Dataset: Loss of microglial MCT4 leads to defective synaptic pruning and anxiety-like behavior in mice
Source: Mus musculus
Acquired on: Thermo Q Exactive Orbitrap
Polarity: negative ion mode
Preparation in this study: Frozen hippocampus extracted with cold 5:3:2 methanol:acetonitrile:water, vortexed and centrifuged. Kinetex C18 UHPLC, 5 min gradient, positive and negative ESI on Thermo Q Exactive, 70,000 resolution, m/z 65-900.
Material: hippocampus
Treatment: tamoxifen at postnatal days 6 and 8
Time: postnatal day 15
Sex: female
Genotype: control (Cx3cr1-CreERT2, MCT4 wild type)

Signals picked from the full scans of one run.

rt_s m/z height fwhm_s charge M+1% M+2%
174 219.175 5.1e3 46 - - -
174 92.032 4.3e3 3 - - -
174 129.044 4.0e3 8 - - -
175 97.064 5.2e3 6 - - -
175 136.990 4.5e3 6 - - -
176 417.340 9.5e4 8 1 30 -
176 790.534 7.1e4 26 1 50 -
176 301.238 3.8e4 2 - - -
176 729.625 2.5e4 2 - - -
176 357.280 1.9e4 2 - - -
176 561.436 1.1e4 2 - - -
176 528.272 1.1e4 7 - - -
176 495.317 5.8e3 2 - - -
176 451.292 4.9e3 8 - - -
176 716.522 3.9e3 8 - - -
176 135.893 2.8e4 7 - - -
176 116.932 9.2e3 2 - - -
176 844.547 4.9e3 17 - - -
177 794.536 5.4e3 13 - - -
177 227.092 5.0e3 28 - - -
177 157.086 4.8e3 6 - - -
177 161.912 4.6e3 5 - - -
177 404.327 4.2e3 4 - - -
177 153.991 3.7e3 3 - - -
177 389.330 2.9e4 20 - - -
177 132.019 2.8e4 2 - - -
177 103.016 1.8e4 2 - - -
177 524.278 1.0e4 10 - - -
177 306.199 6.5e3 5 - - -
177 736.492 5.9e3 16 - - -
177 155.070 5.4e3 7 - - -
177 191.093 5.2e3 3 - - -
177 569.328 4.7e3 4 - - -
177 171.138 4.4e3 6 - - -
177 221.066 4.1e3 13 - - -
177 112.014 4.1e3 4 - - -
177 271.118 4.1e3 7 - - -
177 213.149 4.0e3 5 - - -
177 289.129 3.9e3 6 - - -
178 93.008 8.1e4 2 - - -
